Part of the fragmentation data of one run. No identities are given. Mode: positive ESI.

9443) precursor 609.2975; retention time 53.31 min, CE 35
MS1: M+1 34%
547.536 93
548.508 534
549.327 1000
550.326 284
576.335 27
577.360 73
579.274 25
580.339 40

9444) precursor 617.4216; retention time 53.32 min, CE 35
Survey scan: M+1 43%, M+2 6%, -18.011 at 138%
221.160 150
391.085 56
431.197 64
507.321 78
524.644 191
525.485 1000
542.466 79
581.358 171
598.529 390
599.401 748

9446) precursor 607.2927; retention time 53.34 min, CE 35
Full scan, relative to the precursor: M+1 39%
461.372 22
547.338 1000
548.363 391
549.327 335
575.315 53
577.405 24
579.300 69
580.326 38

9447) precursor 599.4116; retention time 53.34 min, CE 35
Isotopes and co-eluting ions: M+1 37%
207.113 66
209.255 115
221.263 315
364.217 73
391.271 111
441.296 91
507.376 1000
563.448 185
580.653 120
581.410 730

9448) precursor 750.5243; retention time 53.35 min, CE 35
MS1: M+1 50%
551.194 60
607.254 151
662.758 135
663.420 1000
665.584 60
701.421 98
719.271 50
731.074 86
731.703 87
732.557 110

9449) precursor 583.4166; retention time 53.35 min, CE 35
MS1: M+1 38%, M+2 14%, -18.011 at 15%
221.182 151
249.260 57
364.274 58
375.392 74
377.317 95
415.245 54
491.404 1000
527.444 72
547.460 89
565.321 815

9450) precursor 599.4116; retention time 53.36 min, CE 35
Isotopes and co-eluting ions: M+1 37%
221.075 357
287.089 123
365.279 110
378.327 114
507.397 307
508.383 926
520.265 170
564.306 202
581.765 180
582.464 1000

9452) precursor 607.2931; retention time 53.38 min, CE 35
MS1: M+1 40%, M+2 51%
547.352 1000
548.403 370
549.372 240
575.317 53
576.301 24
579.322 56
580.322 22

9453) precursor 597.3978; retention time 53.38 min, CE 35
209.196 84
221.169 369
223.254 64
287.210 65
365.327 80
377.087 72
391.347 134
507.428 1000
563.502 116
581.345 705

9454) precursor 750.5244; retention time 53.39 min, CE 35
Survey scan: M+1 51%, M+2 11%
588.178 88
607.405 247
663.220 1000
663.890 45
665.365 72
687.570 50
701.162 98
719.365 35
731.372 86
732.459 126

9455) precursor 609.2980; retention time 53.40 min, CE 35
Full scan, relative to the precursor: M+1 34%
547.609 87
548.511 465
549.357 1000
550.351 280
576.499 27
577.377 65
579.303 22
580.342 33

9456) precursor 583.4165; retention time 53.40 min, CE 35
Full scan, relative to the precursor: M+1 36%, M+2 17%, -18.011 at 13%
221.248 173
299.237 76
364.333 69
375.337 84
377.363 69
415.339 79
425.382 105
491.468 1000
527.309 71
565.376 779

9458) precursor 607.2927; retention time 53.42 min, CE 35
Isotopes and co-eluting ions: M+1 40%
547.315 1000
548.361 376
549.351 367
575.285 59
576.313 22
579.317 44
580.394 23

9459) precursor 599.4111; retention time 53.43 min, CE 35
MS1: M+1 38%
207.113 97
221.166 335
377.375 118
391.414 128
431.384 84
441.407 94
493.394 106
507.469 1000
563.410 189
581.334 862

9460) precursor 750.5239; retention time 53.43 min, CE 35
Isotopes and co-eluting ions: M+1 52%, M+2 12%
575.633 55
587.628 52
607.332 101
663.334 1000
666.406 42
691.427 52
700.954 63
704.602 43
732.051 144
733.062 64

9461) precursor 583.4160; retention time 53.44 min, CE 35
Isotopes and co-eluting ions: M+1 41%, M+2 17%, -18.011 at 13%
221.186 130
287.241 50
364.417 50
377.342 60
389.236 53
425.382 55
491.341 1000
509.357 54
547.425 63
565.396 552

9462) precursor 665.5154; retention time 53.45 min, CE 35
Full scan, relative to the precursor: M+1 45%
339.352 123
361.386 172
553.388 149
555.433 219
573.408 522
591.611 140
608.340 95
609.278 364
646.857 92
647.487 1000

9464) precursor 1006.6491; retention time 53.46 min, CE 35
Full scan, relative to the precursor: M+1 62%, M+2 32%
361.304 462
363.363 52
523.373 61
555.567 39
573.476 98
647.466 179
665.440 1000
666.559 53
809.384 151
827.197 43

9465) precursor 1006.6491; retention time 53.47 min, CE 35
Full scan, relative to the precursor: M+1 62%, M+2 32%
457.008 798
630.421 445
631.780 367
666.181 614
763.118 500
872.729 507
876.071 501
897.514 423
988.693 1000
989.646 645

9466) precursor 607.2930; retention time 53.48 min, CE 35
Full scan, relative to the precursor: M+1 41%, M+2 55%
547.355 1000
548.367 249
575.274 55
579.284 41

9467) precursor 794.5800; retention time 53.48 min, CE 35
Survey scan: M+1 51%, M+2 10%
545.294 97
571.591 58
573.523 78
597.580 151
615.358 1000
713.643 119
731.214 94
775.567 88
776.412 164
777.025 60

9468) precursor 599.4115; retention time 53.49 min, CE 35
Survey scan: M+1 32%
221.190 284
287.327 59
373.227 76
391.220 126
441.355 58
493.394 76
507.401 1000
541.285 63
563.392 154
581.375 676

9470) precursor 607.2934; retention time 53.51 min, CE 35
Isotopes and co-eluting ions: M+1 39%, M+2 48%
547.317 1000
548.320 377
549.319 355
575.360 50
576.398 24
577.321 22
579.352 52

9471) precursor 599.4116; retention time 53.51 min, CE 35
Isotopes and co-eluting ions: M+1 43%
221.190 266
299.304 92
391.375 127
441.317 91
506.842 134
507.468 1000
543.307 89
563.467 183
580.762 91
581.371 788

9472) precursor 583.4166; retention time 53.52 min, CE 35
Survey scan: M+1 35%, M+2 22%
221.206 153
237.295 58
261.120 54
375.205 66
377.212 61
425.320 54
477.447 48
491.306 1000
547.454 62
565.393 576

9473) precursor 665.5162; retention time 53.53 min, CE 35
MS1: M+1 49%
287.220 73
361.255 106
553.398 129
555.571 128
573.530 404
581.485 69
591.585 105
608.569 92
609.313 306
647.448 1000

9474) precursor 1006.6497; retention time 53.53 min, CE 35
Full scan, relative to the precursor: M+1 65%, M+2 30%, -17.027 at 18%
535.699 1000
541.167 515
647.166 553
651.022 274
655.718 452
665.301 465
726.380 212
905.921 312
925.743 282
988.499 613

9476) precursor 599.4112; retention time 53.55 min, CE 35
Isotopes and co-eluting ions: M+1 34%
221.128 327
299.162 107
391.328 110
441.337 90
507.337 1000
508.404 223
563.310 210
580.564 192
581.368 793
582.421 269

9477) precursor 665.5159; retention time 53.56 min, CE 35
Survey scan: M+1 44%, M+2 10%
287.259 116
361.335 124
553.381 138
555.535 202
573.456 557
591.458 160
608.500 111
609.314 383
646.872 117
647.492 1000

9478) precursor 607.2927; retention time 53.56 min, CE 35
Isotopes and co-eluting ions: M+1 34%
547.305 1000
548.289 277
575.293 58
579.387 50

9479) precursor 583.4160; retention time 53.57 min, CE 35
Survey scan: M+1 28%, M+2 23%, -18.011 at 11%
221.197 116
235.265 43
247.086 42
273.083 41
375.322 49
425.456 81
477.289 67
491.400 1000
509.327 43
565.380 436

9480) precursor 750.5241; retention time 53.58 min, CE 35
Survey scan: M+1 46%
606.738 75
607.453 172
649.216 50
663.202 1000
687.470 57
690.197 64
691.440 67
701.490 54
718.891 69
731.464 77

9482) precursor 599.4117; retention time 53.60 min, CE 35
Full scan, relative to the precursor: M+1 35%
221.160 379
391.301 190
441.273 145
506.491 133
507.366 1000
508.489 223
563.380 211
580.537 208
581.421 746
582.364 270

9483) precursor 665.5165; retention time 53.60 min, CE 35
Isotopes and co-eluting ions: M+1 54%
285.265 104
287.242 96
363.312 90
553.439 94
555.495 164
573.493 409
591.463 114
608.311 91
609.433 260
647.415 1000

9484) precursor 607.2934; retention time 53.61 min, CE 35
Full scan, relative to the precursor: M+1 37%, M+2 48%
547.279 1000
548.330 305
575.265 61
579.295 50

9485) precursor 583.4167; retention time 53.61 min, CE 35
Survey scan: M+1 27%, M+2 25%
221.207 132
364.313 50
375.352 41
377.256 38
425.348 70
445.333 43
477.393 49
491.383 1000
547.497 53
565.330 492

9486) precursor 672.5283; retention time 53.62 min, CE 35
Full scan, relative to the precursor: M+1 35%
220.978 25
309.166 22
352.982 29
371.333 34
415.092 26
459.184 1000
591.466 21
623.230 22
654.442 32
655.098 104

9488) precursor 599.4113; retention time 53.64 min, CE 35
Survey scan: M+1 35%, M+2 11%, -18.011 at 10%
221.146 492
391.252 199
441.389 121
506.706 164
507.399 1000
508.403 271
563.449 211
580.753 358
581.435 843
582.451 280

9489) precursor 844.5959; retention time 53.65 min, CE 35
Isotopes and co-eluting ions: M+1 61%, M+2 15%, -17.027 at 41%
317.217 158
361.116 234
665.459 327
687.796 110
783.937 201
785.110 1000
808.882 141
809.489 208
825.846 169
826.818 666

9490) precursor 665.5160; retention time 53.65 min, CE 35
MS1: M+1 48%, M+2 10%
285.258 90
361.252 125
363.212 121
555.469 139
573.550 480
591.577 88
608.395 91
609.299 260
646.815 95
647.430 1000

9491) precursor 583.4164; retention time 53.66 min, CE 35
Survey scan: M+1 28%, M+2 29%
209.187 39
364.277 45
375.327 40
385.243 37
425.436 46
477.403 74
491.407 1000
527.347 41
547.588 39
565.422 378

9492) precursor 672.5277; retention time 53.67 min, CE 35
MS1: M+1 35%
265.047 38
309.088 33
352.892 26
371.267 42
415.309 24
441.072 23
459.225 1000
654.437 68
655.169 107

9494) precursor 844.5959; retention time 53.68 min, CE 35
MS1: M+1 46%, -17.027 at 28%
269.283 40
361.263 567
363.349 45
555.464 37
573.472 85
647.573 142
665.399 1000
809.496 97
826.544 45
827.386 35

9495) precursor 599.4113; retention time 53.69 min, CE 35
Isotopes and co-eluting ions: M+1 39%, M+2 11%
221.189 331
299.220 86
359.398 60
377.175 62
391.257 165
441.370 71
443.454 63
507.334 1000
563.514 101
581.323 922

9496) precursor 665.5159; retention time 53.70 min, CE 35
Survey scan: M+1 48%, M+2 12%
285.223 84
287.342 83
339.362 58
359.418 61
553.321 93
555.465 176
573.506 425
591.487 201
609.336 161
647.425 1000

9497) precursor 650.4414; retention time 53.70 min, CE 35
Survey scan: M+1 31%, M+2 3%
184.174 1000
496.210 65
590.381 342
591.325 81
594.297 84
616.786 53
619.137 121
631.365 76
632.319 224
633.283 103

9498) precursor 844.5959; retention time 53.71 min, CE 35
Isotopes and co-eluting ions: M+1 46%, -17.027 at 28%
566.206 119
660.669 177
666.553 164
777.413 187
785.389 594
786.591 1000
798.694 166
810.255 290
816.199 135
827.424 193

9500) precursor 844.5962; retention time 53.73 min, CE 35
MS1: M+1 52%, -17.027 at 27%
269.216 71
287.288 44
361.249 563
363.347 78
523.288 48
555.531 47
573.427 52
647.417 137
665.426 1000
809.286 125

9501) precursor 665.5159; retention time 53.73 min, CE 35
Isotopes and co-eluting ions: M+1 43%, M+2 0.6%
269.328 79
359.327 66
361.241 107
553.533 91
555.528 209
573.471 492
581.493 76
591.512 160
609.362 115
647.481 1000

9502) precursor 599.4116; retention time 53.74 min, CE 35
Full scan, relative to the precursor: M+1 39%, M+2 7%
209.161 56
221.183 288
377.210 84
391.389 92
425.296 59
441.314 77
506.822 115
507.486 1000
563.348 116
581.335 694

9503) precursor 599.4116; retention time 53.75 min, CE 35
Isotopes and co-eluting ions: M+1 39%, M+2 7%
221.201 311
222.265 121
287.180 96
442.329 119
507.581 614
508.462 648
520.496 109
564.446 173
581.326 322
582.371 1000

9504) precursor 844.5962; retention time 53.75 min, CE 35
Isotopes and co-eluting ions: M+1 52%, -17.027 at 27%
283.348 152
381.170 172
574.676 175
593.407 226
665.381 129
666.392 232
785.515 230
786.487 1000
813.572 193
827.391 343

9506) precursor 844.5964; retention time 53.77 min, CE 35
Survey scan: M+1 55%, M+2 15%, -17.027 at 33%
269.322 68
287.271 50
361.300 537
363.321 70
523.221 43
573.506 68
647.631 105
665.377 1000
809.213 138
827.154 50

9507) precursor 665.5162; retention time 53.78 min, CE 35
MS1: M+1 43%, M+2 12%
285.318 72
361.344 126
363.363 92
553.485 76
555.450 225
573.495 628
591.461 124
609.266 143
646.874 99
647.513 1000

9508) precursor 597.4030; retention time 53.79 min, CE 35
207.193 57
221.128 273
233.151 76
299.171 65
391.453 92
419.341 64
441.338 77
507.463 1000
563.443 103
581.368 735

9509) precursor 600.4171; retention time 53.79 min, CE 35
221.084 445
255.266 147
365.355 166
377.273 134
391.255 125
507.300 814
508.354 1000
564.385 215
581.465 709
582.441 938

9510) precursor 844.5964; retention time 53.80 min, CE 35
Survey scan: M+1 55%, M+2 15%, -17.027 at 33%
367.261 147
439.302 124
666.475 453
704.299 199
785.276 135
786.510 1000
800.141 167
810.366 374
827.235 459
828.025 243

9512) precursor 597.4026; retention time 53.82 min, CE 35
221.131 345
233.181 94
299.291 99
365.360 94
391.093 103
507.319 1000
508.309 222
563.328 141
581.353 651
582.467 233

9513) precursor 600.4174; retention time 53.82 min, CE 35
207.126 125
221.159 396
273.307 127
299.253 138
365.160 124
507.378 741
508.356 813
564.394 229
581.400 636
582.462 1000

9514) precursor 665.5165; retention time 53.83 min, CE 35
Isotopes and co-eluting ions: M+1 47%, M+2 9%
285.322 83
287.310 92
361.321 145
363.431 113
555.445 193
573.501 645
581.524 98
591.419 151
609.420 83
647.460 1000

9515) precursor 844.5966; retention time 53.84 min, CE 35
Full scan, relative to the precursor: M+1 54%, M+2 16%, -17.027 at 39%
361.331 1000
412.003 210
491.698 213
555.316 206
665.379 342
783.481 220
785.325 919
809.352 418
826.581 373
827.596 252

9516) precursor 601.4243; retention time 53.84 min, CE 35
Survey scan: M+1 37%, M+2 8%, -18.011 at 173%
221.144 426
222.187 213
255.302 182
507.673 220
508.449 543
509.372 1000
521.250 176
565.539 438
582.695 919
583.455 911

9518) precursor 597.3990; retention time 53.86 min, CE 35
221.099 255
233.162 81
365.306 85
391.390 87
441.215 85
507.353 1000
508.340 269
563.418 98
581.369 562
582.436 223

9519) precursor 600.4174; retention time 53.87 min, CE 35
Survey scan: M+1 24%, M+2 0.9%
209.189 115
221.176 361
233.297 112
377.235 113
391.295 150
507.364 1000
508.418 787
564.419 108
581.388 904
582.435 884

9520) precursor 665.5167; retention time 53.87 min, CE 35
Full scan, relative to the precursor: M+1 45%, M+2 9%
285.325 68
287.283 73
359.311 62
361.380 113
363.369 98
555.442 206
573.523 468
591.450 106
629.605 65
647.475 1000

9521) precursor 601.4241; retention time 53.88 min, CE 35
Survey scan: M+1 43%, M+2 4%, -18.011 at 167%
221.159 265
293.281 116
507.772 217
508.549 564
509.354 862
521.391 130
564.465 145
565.445 224
582.475 657
583.422 1000

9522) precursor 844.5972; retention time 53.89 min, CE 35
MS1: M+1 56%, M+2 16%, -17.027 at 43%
354.729 181
661.603 150
665.409 1000
713.428 172
783.557 162
784.593 227
785.648 579
809.306 478
826.609 236
827.546 257

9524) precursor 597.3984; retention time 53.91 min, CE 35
221.187 241
281.154 60
377.240 66
391.333 84
441.301 86
507.339 1000
508.383 268
563.412 71
581.355 434
582.386 178

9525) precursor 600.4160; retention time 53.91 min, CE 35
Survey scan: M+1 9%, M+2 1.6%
221.157 299
222.141 107
377.140 139
391.311 122
507.341 937
508.358 1000
563.380 112
564.510 150
581.434 757
582.408 910

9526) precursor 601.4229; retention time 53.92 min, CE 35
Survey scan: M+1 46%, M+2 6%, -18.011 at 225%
221.084 177
222.162 176
443.287 100
507.567 171
508.404 442
509.376 1000
564.411 99
565.448 166
582.387 401
583.490 900

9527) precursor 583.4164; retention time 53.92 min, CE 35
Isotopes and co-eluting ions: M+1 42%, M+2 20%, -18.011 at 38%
221.114 204
235.072 54
357.141 57
375.160 91
377.255 87
385.465 61
425.344 76
491.447 867
547.423 110
565.354 1000

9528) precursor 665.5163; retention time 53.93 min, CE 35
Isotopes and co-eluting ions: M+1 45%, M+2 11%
285.252 58
287.325 85
339.222 66
361.238 109
363.427 81
555.493 166
573.440 440
581.511 60
591.509 105
647.489 1000

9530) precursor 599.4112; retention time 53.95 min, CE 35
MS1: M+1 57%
221.159 212
377.297 56
391.185 78
441.358 80
493.383 58
507.317 1000
508.338 248
563.396 78
581.362 462
582.411 172

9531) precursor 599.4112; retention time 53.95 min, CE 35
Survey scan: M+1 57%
221.122 274
222.258 83
365.347 85
391.380 91
392.298 80
507.393 715
508.327 1000
564.473 98
581.393 504
582.377 693

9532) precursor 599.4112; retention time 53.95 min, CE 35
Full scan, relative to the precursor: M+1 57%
221.108 160
222.161 140
366.287 96
443.415 94
507.574 133
508.505 522
509.393 1000
565.496 137
582.341 168
583.456 970

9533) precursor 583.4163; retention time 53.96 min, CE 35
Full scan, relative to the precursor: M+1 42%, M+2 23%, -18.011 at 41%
221.243 192
375.320 115
377.282 64
385.341 67
403.359 63
425.421 104
491.358 1000
509.334 59
547.361 115
565.467 835

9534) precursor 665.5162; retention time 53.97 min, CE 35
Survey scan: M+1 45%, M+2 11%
285.291 71
287.301 136
339.288 69
361.384 110
363.383 100
527.346 94
555.508 224
573.461 520
591.521 176
647.487 1000

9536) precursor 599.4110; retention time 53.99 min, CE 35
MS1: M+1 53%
221.096 184
299.193 53
377.146 60
391.281 49
441.380 73
507.372 1000
508.432 178
563.435 57
581.381 334
582.490 147

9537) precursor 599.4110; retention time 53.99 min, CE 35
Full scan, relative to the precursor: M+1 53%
221.048 190
222.250 82
365.294 88
391.330 84
441.297 79
507.331 767
508.406 1000
564.539 108
581.448 596
582.410 666

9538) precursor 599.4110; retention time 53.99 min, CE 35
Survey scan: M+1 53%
221.221 92
222.243 91
379.404 61
491.477 53
507.437 108
508.378 485
509.390 1000
565.535 101
582.466 287
583.395 709

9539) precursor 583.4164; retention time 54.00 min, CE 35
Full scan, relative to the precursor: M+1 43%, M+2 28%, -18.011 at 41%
221.234 142
375.275 96
377.178 78
425.292 114
477.313 71
491.441 1000
509.479 67
527.383 58
547.402 105
565.341 649

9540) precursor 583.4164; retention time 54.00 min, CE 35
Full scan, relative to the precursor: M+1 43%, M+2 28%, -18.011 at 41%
221.146 59
327.157 32
371.203 1000
378.289 33
491.337 96
492.399 317
548.423 43
565.730 75
566.414 224
567.096 144

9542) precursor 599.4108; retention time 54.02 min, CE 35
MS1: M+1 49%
221.132 145
281.271 50
364.325 59
441.370 83
493.320 49
507.373 1000
508.414 213
563.369 49
581.426 351
582.471 111

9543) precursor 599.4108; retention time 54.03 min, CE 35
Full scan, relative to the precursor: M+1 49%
221.174 167
222.177 68
391.351 65
442.370 78
494.441 62
507.358 620
508.372 1000
564.368 93
581.553 579
582.430 525

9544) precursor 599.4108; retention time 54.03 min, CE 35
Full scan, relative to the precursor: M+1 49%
221.057 106
222.205 85
366.167 62
443.369 69
507.436 106
508.341 425
509.363 1000
565.498 138
582.251 130
583.358 883

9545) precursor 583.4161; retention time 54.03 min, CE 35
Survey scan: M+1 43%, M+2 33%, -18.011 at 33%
209.150 63
221.126 185
375.401 83
377.312 104
403.472 59
425.347 121
491.347 1000
509.463 57
547.345 79
565.384 657

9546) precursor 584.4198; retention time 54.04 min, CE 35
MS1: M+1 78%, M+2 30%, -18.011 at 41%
221.255 50
222.174 40
265.081 33
371.211 1000
425.424 31
491.487 127
492.404 410
548.315 44
566.419 426
567.292 128

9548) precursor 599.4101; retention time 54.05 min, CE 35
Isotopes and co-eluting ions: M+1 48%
209.221 50
221.111 191
391.366 53
441.235 70
493.240 53
507.309 1000
508.431 236
563.410 78
581.351 344
582.477 163

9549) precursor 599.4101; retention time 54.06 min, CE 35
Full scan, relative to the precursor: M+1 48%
221.128 180
222.106 73
391.307 65
441.513 65
442.425 75
507.398 488
508.315 1000
564.442 103
581.385 346
582.437 582

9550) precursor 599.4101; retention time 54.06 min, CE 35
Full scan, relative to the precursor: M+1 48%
221.110 129
222.278 84
365.426 69
393.290 78
507.616 97
508.532 439
509.473 879
565.418 158
582.643 255
583.439 1000

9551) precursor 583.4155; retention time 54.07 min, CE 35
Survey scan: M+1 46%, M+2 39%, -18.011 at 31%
221.176 179
357.290 55
375.407 57
377.298 73
385.419 58
399.341 46
425.388 116
477.453 75
491.447 1000
565.397 496

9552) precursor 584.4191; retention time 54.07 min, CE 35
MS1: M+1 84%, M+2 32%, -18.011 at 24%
221.174 140
222.284 61
371.181 1000
378.358 63
491.500 244
492.388 643
548.273 62
565.615 117
566.534 514
567.345 122

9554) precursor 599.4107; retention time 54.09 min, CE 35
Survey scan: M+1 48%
209.144 55
221.139 189
281.146 58
391.357 51
441.379 79
507.350 1000
508.344 217
563.332 66
581.396 355
582.492 134

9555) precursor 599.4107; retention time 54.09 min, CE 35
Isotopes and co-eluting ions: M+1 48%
221.096 193
222.123 73
365.298 87
378.228 63
442.316 76
507.581 766
508.402 1000
564.458 124
581.554 415
582.439 626

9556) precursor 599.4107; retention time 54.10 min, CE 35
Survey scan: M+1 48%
221.140 167
222.196 87
223.187 70
379.319 65
443.338 75
508.391 399
509.384 1000
565.498 124
582.610 157
583.490 930

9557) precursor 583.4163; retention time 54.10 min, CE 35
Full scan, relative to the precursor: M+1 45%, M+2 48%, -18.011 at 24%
221.165 171
375.382 63
377.310 69
399.337 62
403.257 46
425.305 105
477.463 65
491.371 1000
547.491 75
565.343 423

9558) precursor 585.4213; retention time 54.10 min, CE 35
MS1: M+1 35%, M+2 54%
221.218 118
223.195 88
371.182 190
372.171 120
377.265 92
427.160 107
479.254 80
493.275 1000
565.452 130
567.464 338

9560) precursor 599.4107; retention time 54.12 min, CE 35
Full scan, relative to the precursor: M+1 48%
221.129 195
299.313 53
365.260 56
377.309 50
391.353 56
507.340 1000
508.306 198
563.400 72
581.410 348
582.403 146

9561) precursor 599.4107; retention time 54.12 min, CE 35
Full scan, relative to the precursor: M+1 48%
221.184 204
222.140 61
365.329 56
392.392 66
442.387 65
507.414 405
508.350 1000
564.417 89
581.390 286
582.372 631

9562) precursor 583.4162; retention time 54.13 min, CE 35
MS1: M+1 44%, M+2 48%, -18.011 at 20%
209.126 44
221.228 172
375.200 62
377.288 72
385.410 52
425.425 117
477.418 84
491.312 1000
547.430 46
565.351 342

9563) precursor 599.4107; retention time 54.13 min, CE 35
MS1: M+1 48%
221.192 111
222.245 109
223.245 62
300.282 56
507.369 55
508.373 343
509.348 1000
565.456 89
582.520 151
583.522 803

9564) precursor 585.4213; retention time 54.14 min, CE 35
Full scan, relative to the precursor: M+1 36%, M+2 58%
221.185 117
371.193 210
372.145 132
379.124 94
427.258 158
479.394 78
492.773 271
493.413 1000
565.395 138
567.413 419

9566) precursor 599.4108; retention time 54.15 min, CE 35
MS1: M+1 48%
221.151 237
364.341 58
377.296 57
391.413 62
441.309 54
507.401 1000
508.442 217
563.497 52
581.352 353
582.446 151

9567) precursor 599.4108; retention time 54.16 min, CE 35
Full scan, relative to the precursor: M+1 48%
221.178 176
222.143 92
377.393 81
442.391 73
507.300 505
508.372 1000
563.246 67
564.359 114
581.398 349
582.427 631

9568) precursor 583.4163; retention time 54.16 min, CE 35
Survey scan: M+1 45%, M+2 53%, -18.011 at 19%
221.177 156
375.377 49
377.317 68
385.399 45
399.289 45
425.387 102
477.401 56
491.360 1000
547.565 49
565.445 313

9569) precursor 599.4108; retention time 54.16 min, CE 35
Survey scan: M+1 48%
221.198 106
222.181 116
393.288 79
443.439 68
507.428 103
508.375 359
509.416 1000
565.517 76
582.697 150
583.496 640

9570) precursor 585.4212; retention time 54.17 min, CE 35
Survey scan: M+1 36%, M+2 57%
221.217 95
223.177 90
371.232 135
372.187 61
427.424 111
479.398 60
492.747 137
493.386 1000
565.399 121
567.340 247

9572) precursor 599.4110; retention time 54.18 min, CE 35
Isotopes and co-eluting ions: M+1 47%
221.268 238
299.164 80
391.241 92
441.339 86
493.293 54
507.353 1000
508.386 233
563.438 58
581.354 375
582.506 170

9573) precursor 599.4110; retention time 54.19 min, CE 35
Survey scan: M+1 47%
221.178 267
222.163 84
365.389 94
442.363 78
507.329 629
508.456 1000
563.354 75
564.344 126
581.427 544
582.510 741

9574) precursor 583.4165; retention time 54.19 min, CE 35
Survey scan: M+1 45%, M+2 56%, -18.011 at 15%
221.111 163
375.364 58
377.241 60
385.389 36
399.351 41
425.492 105
477.414 52
491.375 1000
547.431 44
565.390 297

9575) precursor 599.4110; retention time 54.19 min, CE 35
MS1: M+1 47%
221.162 154
222.104 112
223.276 77
379.237 78
393.350 76
508.451 409
509.480 1000
565.445 107
582.865 280
583.564 656

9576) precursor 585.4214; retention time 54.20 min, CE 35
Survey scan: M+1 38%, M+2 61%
221.099 103
223.271 83
371.280 136
377.194 63
379.314 51
427.314 88
479.415 80
493.259 1000
565.449 97
567.451 176

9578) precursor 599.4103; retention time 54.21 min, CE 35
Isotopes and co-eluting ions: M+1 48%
221.158 310
299.293 71
365.429 65
391.282 126
431.309 77
441.346 86
507.387 1000
508.438 220
581.377 401
582.487 152

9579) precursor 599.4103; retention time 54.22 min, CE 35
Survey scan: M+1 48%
221.109 309
377.312 111
391.264 119
392.421 117
419.384 108
507.360 731
508.385 1000
564.472 136
581.441 724
582.430 932

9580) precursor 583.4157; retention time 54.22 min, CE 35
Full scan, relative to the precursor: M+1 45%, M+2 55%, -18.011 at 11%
209.219 37
221.133 136
375.300 38
377.372 49
385.351 46
425.316 104
477.397 41
491.392 1000
547.498 43
565.301 295

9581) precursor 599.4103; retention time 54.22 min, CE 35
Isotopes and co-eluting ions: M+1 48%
221.031 226
222.163 187
223.206 147
392.339 115
508.570 720
509.407 1000
545.571 100
565.547 111
582.261 280
583.442 932

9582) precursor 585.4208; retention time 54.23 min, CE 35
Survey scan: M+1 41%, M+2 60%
221.171 113
223.255 101
371.234 188
377.159 74
427.359 106
492.552 210
493.484 1000
565.433 107
566.723 132
567.523 232

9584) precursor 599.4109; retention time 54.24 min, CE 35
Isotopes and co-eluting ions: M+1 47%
221.183 364
299.218 82
391.222 144
431.354 78
441.319 82
507.342 1000
508.437 210
563.568 72
581.368 425
582.396 200

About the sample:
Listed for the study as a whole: Physcomitrium patens, blank sample
Acquired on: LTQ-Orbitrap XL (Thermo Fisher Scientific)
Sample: tissue: gametophore; strain: Gransden; organism: Physcomitrium patens; treatment: 34S treatment
Dataset: Physcomitrella patens metabolite analysis using stable isotopes
